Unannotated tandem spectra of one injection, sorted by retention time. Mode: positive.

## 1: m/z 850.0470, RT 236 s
strong (>30%): 451.9584 543.9746 563.9745 675.9604 807.9955 809.0093
medium (5-30%): 175.0374 182.9696 221.9453 295.2201 319.9273 339.9353 381.2536 431.9430 521.9349 540.5681 571.2122 580.0029 655.9909 675.9955 808.9943 810.0040

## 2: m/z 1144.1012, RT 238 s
strong (>30%): 223.0922
medium (5-30%): 62.9024 160.0277 222.2022 222.7437 223.1185 224.0966 227.1165 241.1018 261.9491 441.0885 456.8262 598.7110 659.8434 730.7102 794.7823 863.6571 943.9832 944.9607 945.0018 984.6493 1019.7621

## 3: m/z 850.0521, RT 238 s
strong (>30%): 808.0038
medium (5-30%): 135.0090 155.9766 248.9368 338.9417 342.9437 391.9446 489.9526 500.9746 523.9520 543.9548 554.2631 563.9705 627.0853 675.9796 676.0720 676.3773 693.9807 695.9500 752.0558 807.5137 808.9935

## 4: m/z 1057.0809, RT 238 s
strong (>30%): 943.9887
medium (5-30%): 46.0372 57.9464 128.8349 136.0749 241.0647 360.9315 361.8509 418.7890 455.3088 459.9667 486.9878 506.8318 510.8185 618.4184 667.9356 743.7499 754.6398 836.1091 932.0182 943.8553 1054.7207

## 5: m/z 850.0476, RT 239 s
strong (>30%): 431.9363 808.0068
medium (5-30%): 131.1746 153.9829 155.9824 191.9782 222.1500 229.9840 234.9790 246.9218 288.9209 319.9457 506.8184 523.8193 523.9587 543.9748 655.9752 675.9785 697.3403 719.8883 755.7228 808.9953

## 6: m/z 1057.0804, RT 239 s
strong (>30%): 136.0697 137.0750 715.3511
medium (5-30%): 154.0817 238.1503 270.9938 359.2094 404.9553 519.9727 531.8946 621.7886 646.7444 656.9734 661.6085 727.6737 777.0397 855.2958 918.2101 944.0039 944.9786 945.9907 1021.9370

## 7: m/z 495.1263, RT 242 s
strong (>30%): 259.0590 260.0657
medium (5-30%): 113.0617 130.1667 145.0427 165.8401 174.9348 191.9561 205.9369 215.9787 217.1327 240.9751 267.0081 287.9913 292.8619 295.1996 299.1211 320.8970 322.1818 334.2242 339.9171 398.9142

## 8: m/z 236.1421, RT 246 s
strong (>30%): 136.0539 138.0511 142.1229 143.1260
medium (5-30%): 96.0206 98.0143 98.0991 100.9183 106.9686 108.0789 112.1156 121.1020 123.1143 124.1012 125.8791 158.1574 198.9398 223.1358 234.1589

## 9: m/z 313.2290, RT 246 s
strong (>30%): 127.1147 203.9282 240.1801 268.2030 313.2263
medium (5-30%): 132.8393 152.0624 167.0861 171.1100 184.1091 195.1097 210.1246 211.1303 212.1494 217.1150 222.0876 224.1329 226.1577 230.0352 239.1711 269.2209 294.1472

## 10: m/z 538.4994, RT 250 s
strong (>30%): 134.9859 188.9896 270.1950 279.0970 321.3642 321.9139 330.9611 386.4711 393.8225 394.8698 395.4850 404.4988 405.0033 413.9319 428.1763 450.1635 451.4983 457.0857 457.1453 479.2056 498.5009 499.4835

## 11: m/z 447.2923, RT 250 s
strong (>30%): 447.2950
medium (5-30%): 102.9539 141.8817 237.0889 244.0591 254.8564 258.9620 276.2581 300.8655 313.2034 315.9215 359.2283 370.1707 387.1406 393.7080 420.8607 445.3121
weak (<5%): 270.2114

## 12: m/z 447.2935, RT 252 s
strong (>30%): 447.2917
medium (5-30%): 100.0007 120.0595 143.0957 145.0499 149.0260 165.0900 178.1186 202.8071 220.0192 221.8060 238.1564 240.9998 242.9317 278.9008 279.1102 334.8721 345.2437 359.2470 371.2397 372.8482 378.8597

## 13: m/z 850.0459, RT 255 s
strong (>30%): 675.9799 807.9993
medium (5-30%): 111.9702 153.0089 250.0654 295.9456 337.9495 352.0071 359.9428 362.9990 390.3662 493.9786 503.9682 509.2228 649.3182 675.9426 676.9853 695.9734 790.0203 809.0013 809.9532 810.0269

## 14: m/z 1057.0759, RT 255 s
strong (>30%): 136.0772 943.9927
medium (5-30%): 185.1026 253.1688 293.0356 391.4168 395.0913 442.2806 453.8745 476.8775 496.2682 623.9344 630.8489 649.0342 724.7291 843.6189 845.2325 845.9502 903.6193 943.0021 944.9589 977.9470

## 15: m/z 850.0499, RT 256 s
strong (>30%): 563.9502 675.9863 707.5579 808.0029 809.0201
medium (5-30%): 154.9946 165.9555 167.0341 275.1444 292.9164 319.9066 319.9384 320.9398 359.9467 451.9600 549.8581 583.9595 592.1063 639.7834 656.9818 717.1088 806.1401

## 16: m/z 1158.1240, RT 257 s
strong (>30%): 237.1092
medium (5-30%): 110.1016 124.8563 220.9887 231.0114 237.0428 238.1161 239.0925 239.1157 242.0794 255.1233 437.1098 494.2264 738.4456 783.9066 827.2184 851.9116 885.1085 922.0015 943.9694 1010.4091 1048.9115

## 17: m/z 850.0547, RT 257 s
strong (>30%): 675.9603 808.0011
medium (5-30%): 148.0156 173.7968 226.9486 227.9872 306.6896 355.2708 436.9433 441.9834 451.9895 462.8867 464.9229 502.8429 563.9601 566.9297 595.2097 643.1203 709.6824 804.0618 808.9906 809.0081

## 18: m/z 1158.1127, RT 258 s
strong (>30%): 237.1119
medium (5-30%): 135.0043 158.9594 191.0802 225.1382 236.1642 236.2101 238.1143 239.0939 239.1280 241.0740 288.1635 414.8921 558.3001 665.9567 698.6969 793.1448 800.6285 872.6175 944.0043 945.4764 947.7543

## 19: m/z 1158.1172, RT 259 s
strong (>30%): 237.1106
medium (5-30%): 56.0651 107.9621 126.0914 201.8220 217.0829 231.1445 238.1096 313.2210 413.2520 485.0573 621.7986 681.8493 699.3022 703.9678 786.0703 809.6646 849.1661 943.9794 998.0033 1019.5780 1084.4343

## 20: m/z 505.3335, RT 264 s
strong (>30%): 505.3325
medium (5-30%): 95.0091 148.8982 170.0934 221.8858 243.0121 267.9258 273.1602 275.9667 300.1544 329.1781 331.0585 336.8012 346.0501 375.7897 409.8156 447.2835
weak (<5%): 368.8809

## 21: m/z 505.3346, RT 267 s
strong (>30%): 505.3347
medium (5-30%): 439.4182
weak (<5%): 129.9692 153.1024 196.0227 214.1225 217.9841 224.9114 245.1517 250.1788 260.8937 275.0058 306.9477 331.2037 332.9192 370.7836 408.2100 415.8454 426.1443 490.3713 492.4979 503.0081

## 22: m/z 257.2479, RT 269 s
strong (>30%): 136.0401 210.0502
medium (5-30%): 101.9507 105.0506 116.9311 119.0846 129.0701 165.0696 169.0647 178.0868 189.0745 191.0776 198.0483 200.0532 201.8702 209.0446 210.0185 220.8911 227.0057 242.0176 242.0455 243.0280

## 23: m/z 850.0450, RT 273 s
strong (>30%): 807.9957
medium (5-30%): 188.9760 198.8248 222.9606 223.1271 232.9211 268.9239 318.7721 331.8343 339.9319 411.9421 417.9424 441.9669 451.9685 452.9465 480.0034 509.8519 563.9625 675.9904 676.9791 809.0035 850.0382

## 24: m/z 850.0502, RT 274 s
strong (>30%): 807.9980 809.0161
medium (5-30%): 136.0819 185.9376 199.0354 251.1399 263.1844 322.0747 351.0072 359.9449 413.2722 429.9573 480.0092 490.8386 502.7360 524.0107 546.8893 601.4171 627.9730 657.9993 675.9921 810.4294

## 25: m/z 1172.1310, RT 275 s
strong (>30%): 251.1260
medium (5-30%): 107.9631 145.8589 167.1293 228.1857 250.1889 252.1304 253.1340 256.1353 257.1875 268.1672 541.2026 646.7952 666.0494 736.8511 769.7338 912.9409 943.9673 944.0074 944.4611 1032.9996 1125.1238

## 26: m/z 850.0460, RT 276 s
strong (>30%): 451.9684 808.0004 809.0147
medium (5-30%): 107.0819 129.0496 156.9508 175.9904 176.9835 193.0524 233.0091 241.0647 245.9313 250.1819 269.9921 299.9202 359.9490 368.9920 426.9991 439.8812 469.5303 690.7180 816.4328

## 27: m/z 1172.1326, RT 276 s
strong (>30%): 251.1244
medium (5-30%): 173.1415 187.9376 209.8511 239.0449 250.1976 250.9663 252.1280 267.1024 303.0442 437.8257 452.4339 551.2823 576.7434 668.7330 743.8204 774.3455 814.7238 943.8797 943.9845 946.6027 970.9449

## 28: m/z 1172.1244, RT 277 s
strong (>30%): 251.1255
medium (5-30%): 226.9425 250.1766 252.1260 914.0049 943.9879 945.0355
weak (<5%): 84.1085 87.9723 132.9815 198.1461 248.1053 251.0577 251.1807 510.8813 687.0142 702.9592 730.5378 876.7082 944.1119 944.9814 946.0172

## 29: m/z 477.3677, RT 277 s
strong (>30%): 250.1771 251.1269
medium (5-30%): 90.9978 160.1158 166.9980 200.0670 237.9506 248.1429 248.1742 251.0546 251.1820 252.1296 281.1689 283.2552 305.1265 365.1673 372.1758 372.2296 374.8684 380.9506 404.1945 475.3307

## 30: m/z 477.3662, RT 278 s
strong (>30%): 250.1772
medium (5-30%): 149.0806 197.9754 211.9322 228.9620 247.1783 248.1964 249.1065 250.1442 251.1309 251.1808 266.1439 270.0609 284.1672 302.1580 319.2307 324.8703 337.1963 383.0864 435.2560 441.8539 475.3490

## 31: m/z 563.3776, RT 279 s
strong (>30%): 563.3728
medium (5-30%): 129.9988 150.0932 155.0740 156.0719 189.0909 239.0881 250.1793 261.0866 383.7879 389.3446 395.4792 413.2722 423.9122 424.8839 424.9619 437.0558 439.8522 463.1523 535.5271 536.9835 557.3461

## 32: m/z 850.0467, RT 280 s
strong (>30%): 123.0869 543.9598 622.7520 807.9921 809.0012
medium (5-30%): 108.0873 135.0881 161.0339 250.1725 256.9865 337.1232 400.1436 421.1221 442.0046 451.9537 480.0296 675.8859 681.5688 755.4175 756.4043 815.4102 817.4333

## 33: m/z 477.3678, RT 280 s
strong (>30%): 250.1783
medium (5-30%): 67.9223 72.0613 99.0457 99.9271 106.1305 135.0067 175.0297 175.1087 176.0370 203.0681 210.0993 226.9817 251.0453 252.2008 284.1471 356.0892 363.8718 373.1713 411.9059 454.1800 475.3258

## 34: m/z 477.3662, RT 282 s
strong (>30%): 250.1773 251.1827
medium (5-30%): 57.9040 134.1040 149.0806 187.0792 200.0531 203.1446 209.8944 209.9608 210.0963 210.8297 225.1473 249.8074 250.2677 263.9016 295.1860 305.2171 326.1270 349.1787 349.8782 475.2708

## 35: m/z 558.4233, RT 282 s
strong (>30%): 62.9577 112.9707 118.0940 132.9862 172.1165 188.0578 191.9589 246.9531 250.1792 253.0105 259.9494 331.2089 334.8576 337.0573 337.2291 360.8711 371.2513 372.8636 387.8340 403.4948 409.1676 495.1737

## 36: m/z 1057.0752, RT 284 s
strong (>30%): 135.0043 223.1537 250.9127 251.2123 330.9682 356.1528 483.3053 497.9632 506.8989 533.2402 701.1610 740.3395 769.7665 785.1606 943.9876 944.5340 1023.2924
medium (5-30%): 239.0972 667.1436 674.1223 674.6546 983.6937

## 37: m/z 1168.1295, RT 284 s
strong (>30%): 135.0066 186.0597 207.0609 246.0374 247.1201 249.1095 251.1286 253.1814 481.2292 581.7394 631.7589 692.1204 943.9929 1015.8632
medium (5-30%): 249.1465 575.0669 591.0169 688.3190 701.9201 751.0026 785.7184 970.8270

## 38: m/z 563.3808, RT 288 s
strong (>30%): 84.9502 107.9672 185.9645 195.1374 304.0843 310.8511 314.2042 332.8063 333.1622 383.1288 400.1431 424.7234 429.2844 434.2139 453.1874 506.1281 561.3502 561.7615 563.3767
medium (5-30%): 357.8750 379.2198 560.2719

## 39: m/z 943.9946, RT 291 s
strong (>30%): 943.9941
medium (5-30%): 128.9547 132.9874 155.8877 158.0298 210.8962 308.1833 336.6738 417.9992 421.3630 451.9811 460.5645 501.0727 575.0862 590.3012 626.9558 659.2914 671.8506 681.4023 689.7246 740.2206 756.6532

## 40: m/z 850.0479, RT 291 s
strong (>30%): 807.9989 808.9979
medium (5-30%): 156.9458 164.9622 325.9222 328.9618 428.3328 430.8409 451.9444 523.9332 543.9283 543.9702 544.0119 544.7224 564.9648 627.9678 639.7381 655.8260 675.9916 694.0321 706.7958 736.9266

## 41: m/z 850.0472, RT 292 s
strong (>30%): 807.9924 809.0137
medium (5-30%): 121.0975 146.0030 185.9456 204.7788 278.8807 288.0012 297.9346 306.9370 325.1642 377.0526 400.8681 491.9500 492.8112 521.0848 563.9814 586.7616 596.7448 675.9686 805.7666 809.9868

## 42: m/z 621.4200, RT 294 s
strong (>30%): 621.4148
medium (5-30%): 189.8577 237.0886 306.9368 329.1925 342.9766 384.6926 391.9679 418.8659 443.9057 553.0543 560.7288 608.9366
weak (<5%): 177.1608 194.0795 273.1833 313.0763 325.9254 411.9618 449.7957 482.7625 612.0692

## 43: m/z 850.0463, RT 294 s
strong (>30%): 807.9958 808.9894
medium (5-30%): 107.9671 216.0136 224.9022 236.9874 247.9327 368.9866 380.8299 411.9416 433.1859 523.9553 533.2030 575.0235 583.9781 584.9548 610.0226 675.9684 676.0093 679.7816 807.8354 848.3881

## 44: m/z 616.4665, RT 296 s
strong (>30%): 117.0905 127.0048 171.0032 233.1732 234.8477 245.1485 250.1661 302.1994 306.0833 336.0604 339.2861 351.1785 355.9913 387.2657 418.8866 443.0174 444.3170 454.8034 500.9834 502.9231 509.8561 551.1981

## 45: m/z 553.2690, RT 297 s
strong (>30%): 138.1281 553.2698
medium (5-30%): 49.9411 93.0697 119.9517 139.1313 144.0472 167.9433 179.0600 212.1291 228.9196 232.9209 301.1346 308.8647 319.9384 329.9767 409.1914 412.8350 444.3169 526.2679 543.9651 551.3428

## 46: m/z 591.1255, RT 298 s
strong (>30%): 307.0557 308.0636
medium (5-30%): 107.0859 150.0321 194.1766 237.8154 264.1860 264.2636 285.0792 305.1055 309.0717 311.2459 312.0277 334.1729 341.0369 359.0387 419.2856 447.0100 536.0839 549.0831 550.1018 565.2198

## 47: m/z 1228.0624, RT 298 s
strong (>30%): 307.0544 943.9844
medium (5-30%): 264.2119 297.2375 297.9998 310.0586 609.8850 643.4025 648.9170 682.0045 787.0239 812.2085 858.5110 860.9620 866.5072 873.5872 876.4838 888.4267 888.5691 919.1986 924.5406 966.4470

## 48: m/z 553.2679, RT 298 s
strong (>30%): 285.0776
medium (5-30%): 63.9692 119.9504 138.1247 169.8391 175.1111 177.8503 227.9389 260.9513 267.1185 268.0887 270.0410 286.0757 296.9734 307.0659 316.2538 339.8397 341.0332 342.0374 361.7257 362.0021 553.2635

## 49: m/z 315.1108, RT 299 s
strong (>30%): 90.0868 126.0086 131.0879 143.0527 154.0173 159.0145 212.1464 215.9259 270.0573 276.9264 282.0338 285.0746 296.0089 315.1152
medium (5-30%): 143.0242 185.1241 213.0518 225.0306 225.8673 281.0886 287.2923 289.0424

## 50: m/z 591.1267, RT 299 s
strong (>30%): 285.0734 307.0585
medium (5-30%): 111.9786 139.0980 146.9931 175.9444 212.9852 286.0780 307.0020 307.3672 308.0616 323.0235 339.2971 341.0345 345.0329 346.0429 359.0463 377.0509 424.0717 520.0850 550.0819 577.0784

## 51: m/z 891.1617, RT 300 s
strong (>30%): 274.1877 285.0742 323.0165 327.0333 341.0244 359.0411 360.0424 377.0591 378.0466 436.0409 625.0973 626.1129
medium (5-30%): 308.0085 315.1172 324.0193 341.0498 345.1143 348.3608 595.0979 613.1091 615.1312 887.7214

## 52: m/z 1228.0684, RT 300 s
strong (>30%): 307.0578 594.3941 943.9864
medium (5-30%): 267.1056 325.0674 329.1386 329.2469 551.7730 577.9628 613.0992 615.1263 651.0555 663.0270 792.1976 824.0385 899.1375 907.1763 928.8307 941.9361 1019.0755 1023.0121 1077.0598

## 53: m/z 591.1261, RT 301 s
strong (>30%): 99.0832 256.1414 266.0267 277.1683 285.0717 307.0032 307.0540 308.0602 323.0436 325.0623 341.0333 360.0432 406.0050 421.1952 546.0839 550.0957 557.1670
medium (5-30%): 98.9743 107.9010 350.8726 359.0316 480.3300

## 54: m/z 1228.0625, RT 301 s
strong (>30%): 135.0043 266.2085 303.9455 307.0543 308.0633 514.8701 545.9211 636.2990 636.7760 660.9324 780.3715 791.9732 793.5591 840.9612 853.8988 864.3527 943.9966 944.9902 948.3298 1034.8417 1072.9548 1093.9182

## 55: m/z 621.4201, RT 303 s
strong (>30%): 155.0763 173.1440 285.0802 533.8742 619.4002 621.4131
medium (5-30%): 154.0173 269.1129 289.0525 315.1080 350.8613 407.8075 408.0849 412.8308 424.1002 429.8701 433.8366 442.7491 455.2914 510.8270 545.0192 560.7194

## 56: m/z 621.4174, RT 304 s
strong (>30%): 227.1315 337.1157 391.4207 493.0102 619.3993 621.4175
medium (5-30%): 222.9129 281.1255 294.1609 325.2003 386.1503 417.2670 432.3127 454.7992 505.3273 506.7869 523.0541 540.0176 544.2346 553.2982 598.7596 619.0421

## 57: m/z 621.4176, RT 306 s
strong (>30%): 102.9296 123.1166 129.0225 131.0811 266.1405 307.9387 309.0923 341.2283 347.8521 373.0942 410.4769 414.8515 421.0116 442.3015 456.9835 489.1599 495.3187 550.0306 555.3299 577.3746 619.3984 621.4241

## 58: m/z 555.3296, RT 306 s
strong (>30%): 495.3086 496.3093
medium (5-30%): 123.0879 129.0655 146.0488 157.0955 176.1187 187.1433 197.1389 211.1737 225.9393 227.1405 231.1808 231.9228 241.1791 256.0938 274.1416 346.9952 353.0534 493.0412 493.2136 506.2898

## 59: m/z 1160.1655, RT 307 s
strong (>30%): 239.1621
medium (5-30%): 128.9841 133.9841 135.0067 237.1102 239.1003 240.1653 241.1667 242.1475 288.9141 307.9352 380.0383 383.2538 495.3021 496.3524 514.8388 568.3855 661.2398 765.8951 780.6444 943.9865 994.7362

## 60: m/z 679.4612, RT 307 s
strong (>30%): 679.4542
medium (5-30%): 135.0078 181.1140 197.1221 222.9873 223.1686 283.0443 313.1787 325.9940 326.0982 350.8020 356.9233 367.1402 386.0487 413.2680 431.9694 476.6993 487.1151 511.7950 545.3729 553.5043 585.3605

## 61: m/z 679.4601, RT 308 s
strong (>30%): 679.4603
medium (5-30%): 114.9957 183.9292 231.9470 267.1479 293.0150 321.1643 331.1746 406.0612 425.0764 444.0150 456.7877 465.0944 534.6611 549.1440 576.8962 578.2068 581.7777 590.3105 617.1517 657.5700 668.7328

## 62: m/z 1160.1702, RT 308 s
strong (>30%): 239.1604 409.1754 943.9863
medium (5-30%): 89.9566 107.9693 199.1391 215.0612 237.1561 238.0212 239.0818 241.0708 245.0705 245.1235 257.1714 320.8647 338.0335 355.0793 495.3240 581.3889 603.7960 604.3438 825.7532

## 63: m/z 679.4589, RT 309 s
strong (>30%): 679.4578
medium (5-30%): 362.9419
weak (<5%): 100.9003 115.0810 173.1126 218.9989 297.0284 302.9817 371.9685 429.2969 464.4893 468.0564 472.2683 497.1329 515.4574 521.1076 523.9283 532.8540 586.9545 603.8057 631.5486 658.9793

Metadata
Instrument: maXis
Extract: methanol
Run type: standard
Dose: 10 µM
Data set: NIH Pharmacologically Active Library
